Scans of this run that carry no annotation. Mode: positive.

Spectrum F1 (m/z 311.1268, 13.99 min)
187.0252   9
189.0228   4
205.0360   61
206.0396   4
207.0341   24
215.0317   100
216.0353   8
217.0298   38
255.2293   4
309.1376   4
311.1279   8

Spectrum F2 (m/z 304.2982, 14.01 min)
150.1223   3
212.2334   100
213.2370   16
218.0718   3
301.1622   4
304.2986   27

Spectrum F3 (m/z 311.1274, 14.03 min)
187.0250   10
189.0234   6
205.0359   54
206.0394   4
207.0340   24
215.0316   100
216.0345   9
217.0300   42
218.0333   3
247.2031   3
255.2308   4
268.2973   3
309.1370   8
311.1288   6

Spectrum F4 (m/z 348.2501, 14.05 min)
154.1170   29
194.1105   29
216.9193   31
222.1056   50
232.0898   39
236.1224   100
248.1234   73
255.2292   39
276.1554   40
283.2603   49
305.2946   31
345.1885   37
345.2248   32
346.3474   39

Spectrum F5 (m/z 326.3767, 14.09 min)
133.0959   1
194.1114   3
243.8811   2
245.2237   6
247.2383   1
263.2349   4
277.2138   3
280.2626   1
282.2774   6
282.3131   1
283.2802   2
324.2077   7
324.3252   2
326.3773   100

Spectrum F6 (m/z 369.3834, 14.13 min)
137.1021   5
283.2614   28
284.2644   5
320.2548   12
324.3251   100
325.3288   22
369.3850   4

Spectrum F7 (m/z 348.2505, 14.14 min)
137.1020   100
194.1112   13
206.1116   8
216.8617   16
217.8579   36
219.8546   8
220.1277   9
222.1071   11
233.1728   8
235.8687   12
236.1227   17
248.1227   17
283.2614   10
304.1861   9

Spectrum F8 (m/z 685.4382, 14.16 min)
233.1730   11
311.2922   4
318.2391   8
341.0173   5
355.0694   4
364.2454   4
366.2603   7
496.2711   9
551.3303   4
552.3342   14
553.3379   5
608.3993   9
609.4009   6
685.4389   100

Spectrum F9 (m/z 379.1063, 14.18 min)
137.1022   100
138.1050   11
153.0977   6
170.0065   4
184.0224   5
190.0821   10
190.1552   4
194.1109   4
210.1051   4
233.1726   5
254.8664   5
308.1991   3
332.2189   13
336.2508   7

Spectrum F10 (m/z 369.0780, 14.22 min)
123.0867   6
137.1019   73
138.1053   6
153.0976   9
254.8656   6
268.2611   9
283.2613   28
284.2648   5
308.2949   5
311.2913   5
320.2546   24
321.2580   5
324.3252   100
325.3286   25

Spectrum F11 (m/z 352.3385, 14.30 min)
137.1013   21
164.8681   29
168.8632   32
194.1114   11
203.8624   13
205.8549   10
210.8757   18
218.8628   12
254.8658   100
255.8649   29
258.8598   12
272.8770   39
290.8870   10
349.1833   32

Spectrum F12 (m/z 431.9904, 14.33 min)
137.1010   6
225.0426   7
233.1729   100
234.1765   7
269.1508   14
388.1578   6
392.8153   9
410.8273   9
415.2530   29
416.2581   7
429.3194   14
429.9955   53
430.3217   7
431.9921   73

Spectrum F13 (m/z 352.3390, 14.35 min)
133.9238   21
164.8691   41
168.8637   44
172.8576   43
184.8587   24
202.8706   29
203.8615   28
210.8736   27
224.8305   21
232.7691   23
254.8663   100
255.8660   32
272.8761   28
349.1831   53

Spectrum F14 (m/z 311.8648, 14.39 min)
247.2026   38
254.8666   32
261.2188   36
265.8580   67
267.8549   43
273.0276   28
275.1997   52
277.2143   100
279.2304   77
283.8687   68
292.2247   27
293.2094   92
295.2250   44
296.2555   25

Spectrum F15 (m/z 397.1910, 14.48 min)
141.9530   46
154.9966   38
169.0130   50
172.8565   100
184.0149   24
185.8795   27
218.8627   31
236.0710   35
236.8300   24
238.0621   26
246.8030   31
246.8644   31
253.9968   34
320.2303   25

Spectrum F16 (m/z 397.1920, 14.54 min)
113.9582   62
154.1159   48
158.9563   89
169.9987   100
173.9923   50
184.0167   47
191.8314   54
193.8767   47
228.0282   56
254.8415   76
264.0540   50
275.7743   51
296.7662   58
299.7803   56

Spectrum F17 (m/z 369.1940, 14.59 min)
146.9554   55
172.8563   65
190.8668   100
191.8325   62
201.8604   77
224.8281   61
236.8543   68
242.7961   70
244.7888   99
253.9960   82
256.2613   55
262.8012   64
268.2626   82
314.7746   69

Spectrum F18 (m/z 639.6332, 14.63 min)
311.3106   12
312.3196   3
329.3216   12
330.3242   4
371.3163   4
387.3099   3
405.3222   3
507.3169   13
508.3169   3
597.9421   4
605.4313   12
606.4296   6
607.4329   5
639.6322   100

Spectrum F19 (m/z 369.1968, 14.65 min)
139.9863   46
172.8566   87
185.8891   61
202.9536   61
207.8281   46
211.0392   45
214.8004   51
224.8303   59
235.8346   89
244.7893   100
248.8316   54
253.9961   91
262.8006   86
268.2594   46

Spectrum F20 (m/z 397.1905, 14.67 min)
141.9536   89
169.9979   98
184.0145   61
195.1183   48
252.0776   43
253.9972   67
254.0933   71
266.1650   43
267.1738   47
275.8867   100
292.8793   51
310.1559   75
314.8961   57
335.1893   52

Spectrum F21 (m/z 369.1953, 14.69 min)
160.9439   64
185.8887   80
190.8693   100
198.0294   57
224.8271   79
225.0419   67
225.8420   65
242.7948   60
244.7885   62
250.8462   58
253.9952   93
265.8573   98
306.7587   69
315.7929   71

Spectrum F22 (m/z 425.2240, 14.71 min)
131.9237   14
141.9542   15
169.9978   39
184.0144   24
191.9596   25
212.0440   22
226.0612   31
233.1731   39
266.1691   30
310.1575   100
335.1892   21
336.1764   16
338.1913   25
346.1341   15

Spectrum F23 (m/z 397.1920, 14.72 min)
169.9975   13
195.1173   19
198.0300   10
254.0937   15
266.1687   14
275.8878   14
282.1255   21
310.1573   100
311.1600   16
318.7866   11
335.1890   21
338.8843   11
356.0638   16
356.1979   11

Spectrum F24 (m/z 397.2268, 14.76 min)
141.9541   43
169.9977   39
184.0128   23
226.0618   30
240.0777   42
266.1665   26
271.1563   26
310.1573   100
311.1622   41
313.1678   24
335.1890   31
336.1735   31
336.1934   27
356.0654   29

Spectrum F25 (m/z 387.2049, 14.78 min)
149.0181   100
167.0309   36
265.8566   61
275.8983   23
282.2780   25
305.8179   29
310.1564   31
327.9504   23
332.8443   29
335.1896   38
346.0367   24
347.8182   36
354.1979   23
371.2255   55

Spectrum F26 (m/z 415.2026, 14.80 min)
240.0757   58
268.1118   43
271.1540   100
301.8346   43
310.1588   54
329.1719   44
335.1902   36
337.7916   41
338.1934   36
369.1972   46
373.1707   38
387.2047   38
413.2662   63
415.2005   66

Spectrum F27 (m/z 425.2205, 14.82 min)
131.9246   49
137.1027   39
142.0020   50
169.9993   64
172.8571   100
173.9918   50
184.0151   75
185.9809   47
212.0473   75
224.0354   53
226.0632   54
228.0271   52
290.7948   45
310.1611   42

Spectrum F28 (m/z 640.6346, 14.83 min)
133.0441   42
139.1427   22
149.0388   56
157.1349   42
171.1509   18
269.2653   18
311.3105   100
312.3145   21
313.2898   21
318.7877   20
329.3231   59
330.3285   24
507.3193   23
605.4274   47

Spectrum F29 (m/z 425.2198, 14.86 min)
141.9536   29
169.9977   29
184.0151   34
198.0303   17
211.1408   15
224.0430   12
240.0767   21
266.1669   16
310.1566   100
311.1604   16
311.8629   12
338.1884   17
341.1984   15
369.1974   22

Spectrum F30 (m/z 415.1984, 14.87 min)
170.0000   32
199.0302   27
226.0614   27
240.0762   32
271.1520   100
309.1716   26
310.1587   53
336.1756   25
337.1743   24
338.1913   43
354.1520   24
358.8658   25
372.1763   38
413.2687   38

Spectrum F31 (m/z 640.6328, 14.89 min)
133.0441   28
141.1036   22
171.1529   21
213.1998   28
283.2789   22
291.1259   18
307.1217   18
309.2958   18
311.3130   100
312.3128   40
329.3238   53
330.3243   35
371.3169   21
606.4319   23

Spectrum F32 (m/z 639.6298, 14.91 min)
311.3123   11
312.3166   3
329.3224   9
371.3171   4
387.3082   3
507.3181   8
508.3196   10
537.7013   3
600.6993   3
605.4288   9
606.4321   5
607.4315   4
623.4431   3
639.6324   100

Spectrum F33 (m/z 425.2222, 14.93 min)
131.9250   59
140.0211   44
141.9545   34
142.0027   37
149.0391   37
155.9820   70
167.0171   34
169.9976   100
172.8588   40
217.8572   36
221.9968   34
240.0767   44
246.8046   34
310.1602   36

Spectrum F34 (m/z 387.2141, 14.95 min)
149.0180   100
152.9932   9
173.8687   10
193.0450   17
207.0282   14
235.8686   13
242.7964   10
248.8754   11
249.0724   10
255.8332   10
257.8264   15
260.0276   10
278.8750   10
280.8105   10

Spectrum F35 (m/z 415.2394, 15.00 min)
159.9640   86
226.0669   43
240.0769   75
246.8581   43
268.8664   56
271.1501   100
278.8867   49
310.1578   100
311.1611   85
312.1724   41
330.9091   43
335.1893   51
338.1904   41
391.2009   46

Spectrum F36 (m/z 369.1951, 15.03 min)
121.0588   40
172.8583   54
190.8692   50
200.8666   42
201.8591   54
202.9550   54
210.0046   63
219.8546   48
222.8479   41
223.2456   43
223.8055   39
242.8428   58
244.7870   44
253.9951   100

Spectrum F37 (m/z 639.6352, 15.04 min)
119.0317   26
127.0888   33
133.0444   35
149.0400   25
157.1362   22
254.0930   22
311.1638   32
311.3127   67
312.3154   28
329.3233   100
331.2999   26
444.7947   22
508.3184   39
639.6291   25

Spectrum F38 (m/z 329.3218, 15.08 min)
174.9881   29
244.7946   79
245.8011   22
246.8598   32
248.8297   25
262.8059   60
265.8127   31
267.2684   27
272.8781   36
282.2760   30
284.8324   27
285.2766   100
285.8217   33
303.8329   23

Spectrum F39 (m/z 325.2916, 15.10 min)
183.0974   37
240.8017   22
242.7976   100
244.7943   44
245.8009   37
248.8552   26
252.8698   33
260.8082   53
279.0906   57
283.8235   52
284.8333   25
285.2775   86
285.8221   50
325.2910   80

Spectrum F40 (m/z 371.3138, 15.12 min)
142.0010   45
169.1300   43
172.8571   46
190.8678   46
201.8605   43
210.0043   100
215.9736   48
227.8361   44
241.8163   44
251.1028   49
253.9960   57
283.8685   44
298.8571   44
368.3874   60

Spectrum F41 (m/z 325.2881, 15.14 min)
174.9870   29
234.8589   41
242.7971   100
244.7958   64
244.8809   40
245.8014   30
246.8618   27
252.8698   26
260.8098   93
262.8647   47
270.2800   26
279.0916   59
285.2780   54
325.2882   41

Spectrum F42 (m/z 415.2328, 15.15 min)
227.0636   50
240.0780   29
254.0941   31
255.0977   33
271.1544   100
308.1407   31
310.1583   30
311.1602   33
338.1923   31
347.1810   30
371.1971   31
372.2035   30
388.2078   31
413.2627   46

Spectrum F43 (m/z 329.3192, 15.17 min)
164.8244   63
182.8354   100
188.8719   60
190.9288   54
200.8653   59
207.8282   77
208.8359   49
217.8068   45
227.1947   47
227.8053   41
227.8829   43
235.8168   46
235.8352   45
262.8047   75

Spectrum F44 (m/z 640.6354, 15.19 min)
311.3122   13
312.3170   6
329.3249   15
339.1475   3
388.3106   4
405.3238   3
498.1475   3
507.3197   13
508.3225   6
605.4293   12
606.4314   8
607.4324   5
627.4294   3
640.6342   100

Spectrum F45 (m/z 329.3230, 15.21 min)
168.8652   68
169.0173   52
172.8567   100
190.8691   73
192.8324   44
202.9540   46
207.8272   43
209.8662   61
229.8257   45
235.8322   94
243.0296   51
244.7954   77
270.2759   72
271.2778   55

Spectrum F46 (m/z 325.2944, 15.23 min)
172.8582   40
185.8893   35
203.9012   27
233.8741   24
234.8589   21
242.7979   100
244.7940   54
252.8718   25
260.8091   49
261.8113   22
262.8040   39
279.0909   43
280.8144   23
285.2763   42

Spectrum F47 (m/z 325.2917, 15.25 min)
162.8297   48
172.8580   100
185.8892   33
190.8349   35
191.8781   26
200.8636   32
207.8267   35
208.8468   37
218.8408   28
225.8399   28
233.8203   31
244.7936   45
272.8010   34
279.0914   69

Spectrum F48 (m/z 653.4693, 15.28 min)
328.3369   16
338.0685   11
376.0859   10
453.1301   10
522.1040   11
533.0245   11
550.6993   12
562.7725   10
572.6755   10
595.1163   13
608.6631   10
637.1686   10
639.6332   100
640.6366   60

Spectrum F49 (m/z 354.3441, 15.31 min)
133.9168   80
139.0015   48
172.8576   88
178.0002   54
185.8896   59
189.8610   71
190.8668   80
191.8539   63
200.8652   90
202.8686   67
208.8350   100
232.7684   88
233.8353   57
270.8352   49

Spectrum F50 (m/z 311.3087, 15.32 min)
177.0047   26
185.8893   34
196.0038   21
207.8293   29
224.8297   36
226.8463   26
227.8659   23
229.8285   22
231.8833   31
242.8407   28
254.8644   77
256.2614   100
265.8578   28
272.8759   24

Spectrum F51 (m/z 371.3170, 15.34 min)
141.9662   48
174.9462   65
212.0471   56
215.9731   100
226.0622   50
227.1249   93
248.8738   41
253.9974   98
254.0909   42
254.9981   65
265.8576   40
270.0237   43
275.8855   51
368.3899   85

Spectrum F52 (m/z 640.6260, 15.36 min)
149.0382   6
309.2955   5
311.3113   19
329.3219   22
330.3234   4
387.3134   4
507.3206   10
508.3220   10
509.3217   4
561.7795   4
605.4282   16
606.4320   16
623.4328   4
640.6342   100

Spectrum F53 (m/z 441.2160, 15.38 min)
212.0465   17
254.0949   21
266.1673   21
310.1584   100
311.1610   22
338.1893   31
356.1647   26
356.2010   32
374.2112   25
397.1906   69
397.2280   36
398.1936   31
415.2029   38
415.2382   43

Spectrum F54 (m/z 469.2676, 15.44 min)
141.9536   100
150.9290   35
181.9382   40
184.0148   62
210.1034   26
212.0458   40
240.0789   31
254.0924   27
269.8465   22
329.1768   22
335.1907   24
336.1735   22
338.1900   54
415.1931   24

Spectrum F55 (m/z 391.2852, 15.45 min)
149.0187   100
150.0244   9
155.9799   7
172.8574   8
173.9796   8
207.0286   9
211.0359   7
229.8557   9
307.1320   8
309.1511   16
311.1683   17
312.1669   7
329.1754   8
330.7928   8

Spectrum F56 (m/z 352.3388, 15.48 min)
172.8585   65
172.9499   34
179.8704   38
185.8888   58
189.9784   40
190.8688   100
193.9928   37
200.8634   33
203.1769   34
211.1397   49
227.1965   49
253.2345   36
280.1332   39
336.1918   47

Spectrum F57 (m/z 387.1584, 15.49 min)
129.0499   22
149.0182   100
167.0288   22
218.8629   17
241.1765   11
259.1862   18
265.8580   13
266.1655   12
310.1571   31
314.8654   13
328.8748   17
345.8517   12
346.0327   13
371.2269   12

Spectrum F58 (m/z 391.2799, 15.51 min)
129.0485   19
149.0184   100
167.0285   35
195.1187   18
227.1988   14
259.1890   25
279.1573   16
311.1679   38
312.1714   18
313.1663   23
329.1758   21
330.8314   14
336.1701   15
371.2308   13

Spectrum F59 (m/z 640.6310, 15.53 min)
311.3115   19
312.3162   5
329.3223   20
331.2978   4
371.3157   4
406.3264   3
507.3192   16
508.3210   10
554.6198   3
605.4322   15
606.4319   7
607.4326   6
623.4399   5
640.6342   100

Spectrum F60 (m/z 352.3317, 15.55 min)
127.0884   33
157.1358   17
185.1669   19
213.1992   19
217.1959   14
227.2155   28
241.2323   27
259.2413   15
283.2794   17
301.2908   16
311.3116   100
312.3140   18
329.3222   78
330.3254   20

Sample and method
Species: Aspergillus terreus
MS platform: impact II
Medium: AF6
Strain: NIH2624
Method: impact II
Study: Aspergillus terreus NIH2624 in different media
